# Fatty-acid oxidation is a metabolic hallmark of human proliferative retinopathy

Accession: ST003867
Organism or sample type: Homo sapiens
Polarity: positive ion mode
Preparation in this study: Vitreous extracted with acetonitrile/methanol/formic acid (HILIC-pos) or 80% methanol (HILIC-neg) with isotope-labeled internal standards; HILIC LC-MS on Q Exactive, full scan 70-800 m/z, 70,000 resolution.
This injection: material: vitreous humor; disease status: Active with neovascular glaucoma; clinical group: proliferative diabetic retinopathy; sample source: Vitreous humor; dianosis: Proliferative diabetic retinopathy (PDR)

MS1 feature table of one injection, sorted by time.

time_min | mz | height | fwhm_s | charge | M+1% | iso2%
4.35 | 356.119 | 2.2e5 | 2 | - | - | -
4.35 | 214.095 | 1.9e5 | 19 | - | - | -
4.35 | 147.011 | 1.0e5 | 9 | - | - | -
4.35 | 120.995 | 9.9e4 | 11 | - | - | -
4.36 | 419.975 | 2.0e5 | 30 | - | - | -
4.37 | 195.123 | 1.2e6 | 10 | - | - | -
4.37 | 534.182 | 2.1e5 | 15 | 1 | 28 | -
4.37 | 138.055 | 1.8e5 | 10 | - | - | -
4.38 | 152.071 | 5.0e5 | 2 | - | - | -
4.38 | 114.066 | 4.1e5 | 3 | - | - | -
4.38 | 172.133 | 3.6e5 | 2 | - | - | -
4.39 | 132.102 | 1.2e5 | 4 | - | - | -
4.40 | 205.016 | 2.2e5 | 9 | - | - | -
4.40 | 408.062 | 1.0e5 | 10 | - | - | -
4.40 | 258.064 | 9.7e4 | 8 | - | - | -
4.41 | 366.067 | 9.7e5 | 3 | 1 | 12 | -
4.41 | 368.082 | 8.8e5 | 5 | 1 | 13 | -
4.41 | 384.077 | 1.8e5 | 8 | - | - | -
4.42 | 672.526 | 1.1e5 | 25 | - | - | -
4.43 | 282.994 | 9.5e4 | 8 | - | - | -
4.44 | 234.222 | 9.4e4 | 4 | - | - | -
4.45 | 152.071 | 4.5e5 | 2 | - | - | -
4.45 | 147.076 | 1.8e5 | 2 | - | - | -
4.45 | 182.081 | 9.7e4 | 9 | - | - | -
4.46 | 302.071 | 3.1e5 | 15 | - | - | -
4.46 | 644.494 | 1.4e5 | 18 | 1 | 41 | -
4.46 | 220.206 | 1.1e5 | 5 | - | - | -
4.48 | 74.024 | 2.5e5 | 7 | - | - | -
4.48 | 206.190 | 1.1e5 | 5 | - | - | -
4.48 | 196.097 | 1.1e5 | 7 | - | - | -
4.49 | 190.071 | 1.3e6 | 11 | 1 | 8 | -
4.49 | 116.034 | 7.9e5 | 7 | 1 | 5 | -
4.49 | 70.029 | 2.0e5 | 7 | - | - | -
4.49 | 372.114 | 1.7e5 | 2 | - | - | -
4.50 | 102.066 | 1.3e6 | 7 | - | - | -
4.50 | 148.060 | 3.5e5 | 12 | - | - | -
4.50 | 114.066 | 2.7e5 | 3 | - | - | -
4.50 | 152.071 | 2.5e5 | 4 | - | - | -
4.50 | 172.133 | 2.1e5 | 3 | - | - | -
4.50 | 185.092 | 1.9e5 | 8 | - | - | -
4.50 | 702.536 | 1.4e5 | 20 | 1 | 47 | -
4.51 | 550.629 | 8.2e5 | 5 | 1 | 40 | 9
4.51 | 171.088 | 1.5e5 | 9 | - | - | -
4.52 | 80.948 | 3.2e5 | 21 | - | - | -
4.52 | 235.056 | 2.3e5 | 4 | - | - | -
4.52 | 174.040 | 1.9e5 | 3 | - | - | -
4.52 | 214.084 | 1.7e5 | 10 | - | - | -
4.52 | 220.081 | 1.7e5 | 10 | - | - | -
4.52 | 254.033 | 1.2e5 | 8 | - | - | -
4.52 | 82.945 | 9.7e4 | 20 | - | - | -
4.52 | 172.060 | 6.0e5 | 11 | 1 | 7 | -
4.52 | 199.082 | 3.0e5 | 9 | - | - | -
4.52 | 522.597 | 2.2e5 | 6 | - | - | -
4.52 | 245.174 | 1.6e5 | 6 | - | - | -
4.53 | 273.168 | 4.2e5 | 6 | 1 | 17 | -
4.53 | 199.168 | 1.8e5 | 6 | - | - | -
4.53 | 242.126 | 1.6e5 | 6 | - | - | -
4.53 | 588.477 | 8.9e4 | 7 | 1 | 47 | -
4.54 | 127.039 | 1.6e6 | 14 | - | - | -
4.57 | 339.345 | 1.1e5 | 5 | - | - | -
4.57 | 303.136 | 9.2e4 | 4 | - | - | -
4.58 | 99.044 | 4.0e5 | 21 | - | - | -
4.58 | 172.133 | 3.1e5 | 2 | - | - | -
4.58 | 114.066 | 2.8e5 | 3 | - | - | -
4.58 | 157.050 | 2.1e5 | 11 | - | - | -
4.58 | 142.061 | 1.7e5 | 6 | - | - | -
4.58 | 86.032 | 1.7e5 | 16 | - | - | -
4.58 | 225.168 | 1.4e5 | 10 | - | - | -
4.59 | 151.168 | 1.5e5 | 8 | - | - | -
4.59 | 655.316 | 1.1e5 | 3 | - | - | -
4.59 | 326.378 | 3.5e5 | 9 | 1 | 22 | -
4.59 | 168.066 | 1.9e5 | 21 | - | - | -
4.59 | 128.042 | 1.2e5 | 20 | - | - | -
4.60 | 415.211 | 8.4e5 | 2 | 1 | 25 | -
4.60 | 366.067 | 6.5e5 | 6 | - | - | -
4.60 | 376.267 | 3.5e5 | 11 | 1 | 27 | -
4.60 | 174.040 | 2.9e5 | 3 | - | - | -
4.60 | 129.055 | 1.7e5 | 12 | - | - | -
4.61 | 298.347 | 4.1e5 | 12 | 1 | 25 | -
4.61 | 360.362 | 3.0e5 | 11 | 1 | 29 | -
4.61 | 254.190 | 1.2e5 | 3 | - | - | -
4.62 | 180.087 | 1.7e6 | 10 | 1 | 7 | -
4.62 | 147.076 | 1.5e6 | 2 | - | - | -
4.62 | 144.066 | 1.4e6 | 2 | - | - | -
4.62 | 332.331 | 1.3e6 | 10 | 1 | 25 | -
4.62 | 368.082 | 1.3e6 | 2 | 1 | 11 | -
4.62 | 304.300 | 7.3e5 | 9 | 1 | 22 | -
4.62 | 114.066 | 4.7e5 | 2 | - | - | -
4.62 | 172.133 | 4.6e5 | 2 | - | - | -
4.62 | 156.984 | 4.0e5 | 2 | - | - | -
4.62 | 84.044 | 3.3e5 | 16 | - | - | -
4.62 | 115.957 | 2.9e5 | 2 | - | - | -
4.62 | 129.066 | 2.7e5 | 9 | - | - | -
4.62 | 125.986 | 2.7e5 | 2 | - | - | -
4.62 | 115.039 | 2.1e5 | 15 | - | - | -
4.62 | 72.081 | 1.9e5 | 37 | - | - | -
4.62 | 167.013 | 1.9e5 | 2 | - | - | -
4.62 | 154.123 | 1.9e5 | 11 | - | - | -
4.62 | 258.279 | 1.8e5 | 11 | - | - | -
4.62 | 120.995 | 1.6e5 | 8 | - | - | -
4.62 | 372.114 | 1.4e5 | 7 | - | - | -
4.62 | 204.123 | 1.3e5 | 5 | - | - | -
4.62 | 166.086 | 1.3e5 | 3 | - | - | -
4.62 | 171.076 | 1.2e5 | 2 | - | - | -
4.62 | 158.981 | 1.1e5 | 5 | - | - | -
4.62 | 111.020 | 1.0e5 | 3 | - | - | -
4.62 | 198.076 | 9.5e4 | 11 | - | - | -
4.62 | 101.071 | 9.1e4 | 6 | - | - | -
4.63 | 262.180 | 9.6e5 | 13 | 1 | 16 | -
4.63 | 99.080 | 6.1e5 | 28 | - | - | -
4.63 | 368.425 | 3.6e5 | 12 | 1 | 27 | -
4.63 | 402.106 | 2.6e5 | 7 | - | - | -
4.63 | 210.097 | 2.5e5 | 12 | - | - | -
4.63 | 270.316 | 2.3e5 | 12 | 1 | 22 | -
4.63 | 242.284 | 2.1e5 | 6 | - | - | -
4.63 | 214.253 | 2.1e5 | 7 | - | - | -
4.63 | 312.362 | 1.3e5 | 9 | - | - | -
4.63 | 157.170 | 1.2e5 | 8 | - | - | -
4.63 | 187.006 | 1.1e5 | 8 | - | - | -
4.63 | 122.096 | 1.0e5 | 10 | - | - | -
4.63 | 182.190 | 1.0e5 | 7 | - | - | -
4.63 | 256.263 | 9.0e4 | 11 | - | - | -
4.64 | 131.162 | 1.6e6 | 9 | 1 | 4 | -
4.64 | 186.222 | 8.7e5 | 11 | 1 | 11 | -
4.64 | 109.028 | 5.4e5 | 8 | - | - | -
4.64 | 230.248 | 4.6e5 | 9 | 1 | 17 | -
4.64 | 320.204 | 2.8e5 | 12 | 1 | 31 | -
4.64 | 288.290 | 1.5e5 | 9 | - | - | -
4.64 | 244.263 | 1.1e5 | 7 | - | - | -
4.65 | 145.049 | 1.6e6 | 20 | 1 | 5 | -
4.65 | 251.047 | 1.4e6 | 3 | 1 | 12 | -
4.65 | 97.028 | 1.3e6 | 10 | 1 | 7 | -
4.65 | 186.076 | 2.5e5 | 9 | - | - | -
4.65 | 271.146 | 1.9e5 | 4 | - | - | -
4.65 | 336.041 | 1.8e5 | 5 | - | - | -
4.65 | 287.141 | 1.5e5 | 3 | - | - | -
4.65 | 284.331 | 1.1e5 | 10 | - | - | -
4.66 | 163.060 | 7.3e5 | 6 | 1 | 6 | -
4.66 | 205.016 | 6.5e5 | 7 | - | - | -
4.66 | 214.038 | 5.2e5 | 2 | - | - | -
4.66 | 204.087 | 5.1e5 | 5 | - | - | -
4.66 | 258.064 | 3.9e5 | 6 | - | - | -
4.66 | 190.014 | 2.6e5 | 3 | - | - | -
4.66 | 108.011 | 2.5e5 | 2 | - | - | -
4.66 | 226.038 | 2.4e5 | 2 | - | - | -
4.66 | 354.052 | 2.3e5 | 6 | - | - | -
4.66 | 229.881 | 2.3e5 | 3 | - | - | -
4.66 | 81.033 | 2.2e5 | 7 | - | - | -
4.66 | 246.908 | 2.1e5 | 2 | - | - | -
4.66 | 282.994 | 2.0e5 | 7 | - | - | -
4.66 | 318.118 | 2.0e5 | 3 | - | - | -
4.66 | 240.071 | 1.9e5 | 2 | - | - | -
4.66 | 227.884 | 1.5e5 | 3 | - | - | -
4.66 | 212.059 | 1.5e5 | 2 | - | - | -
4.66 | 244.911 | 1.5e5 | 3 | - | - | -
4.66 | 208.027 | 1.4e5 | 2 | - | - | -
4.66 | 175.060 | 1.3e5 | 10 | - | - | -
4.66 | 175.006 | 1.3e5 | 9 | - | - | -
4.66 | 224.086 | 1.3e5 | 2 | - | - | -
4.66 | 231.878 | 1.3e5 | 2 | - | - | -
4.66 | 248.905 | 1.2e5 | 2 | - | - | -
4.66 | 220.025 | 1.2e5 | 2 | - | - | -
4.66 | 264.983 | 1.2e5 | 8 | - | - | -
4.66 | 301.075 | 1.0e5 | 17 | - | - | -
4.66 | 301.004 | 9.0e4 | 7 | - | - | -
4.66 | 276.075 | 1.1e6 | 4 | - | - | -
4.66 | 368.082 | 8.2e5 | 2 | - | - | -
4.66 | 223.027 | 6.3e5 | 6 | - | - | -
4.66 | 187.060 | 4.0e5 | 20 | - | - | -
4.66 | 408.062 | 2.3e5 | 6 | - | - | -
4.66 | 114.066 | 2.3e5 | 3 | - | - | -
4.66 | 111.044 | 2.2e5 | 24 | - | - | -
4.66 | 139.039 | 1.9e5 | 10 | - | - | -
4.66 | 386.146 | 1.9e5 | 3 | - | - | -
4.66 | 311.968 | 1.6e5 | 3 | - | - | -
4.66 | 396.114 | 1.6e5 | 4 | - | - | -
4.66 | 163.006 | 1.6e5 | 8 | - | - | -
4.66 | 123.044 | 1.4e5 | 23 | - | - | -
4.66 | 123.080 | 1.3e5 | 29 | - | - | -
4.66 | 330.085 | 1.3e5 | 2 | - | - | -
4.66 | 151.039 | 1.2e5 | 7 | - | - | -
4.66 | 257.150 | 1.2e5 | 9 | - | - | -
4.66 | 240.053 | 1.1e5 | 6 | - | - | -
4.66 | 246.097 | 9.5e4 | 7 | - | - | -
4.66 | 141.055 | 9.2e4 | 27 | - | - | -
4.67 | 223.988 | 9.7e5 | 30 | - | - | -
4.67 | 169.049 | 5.8e5 | 21 | - | - | -
4.67 | 248.092 | 4.3e5 | 8 | 1 | 13 | -
4.67 | 182.067 | 3.4e5 | 5 | - | - | -
4.67 | 247.108 | 2.2e5 | 8 | - | - | -
4.67 | 211.997 | 1.3e5 | 3 | - | - | -
4.67 | 224.988 | 1.3e5 | 8 | - | - | -
4.67 | 77.039 | 1.1e5 | 8 | - | - | -
4.67 | 354.944 | 1.0e5 | 2 | - | - | -
4.68 | 214.084 | 2.4e5 | 14 | - | - | -
4.68 | 310.176 | 1.8e5 | 3 | - | - | -
4.68 | 142.004 | 1.5e5 | 68 | - | - | -
4.68 | 286.150 | 1.3e5 | 2 | - | - | -
4.68 | 136.076 | 1.2e5 | 9 | - | - | -
4.68 | 688.521 | 1.2e5 | 17 | 1 | 50 | -
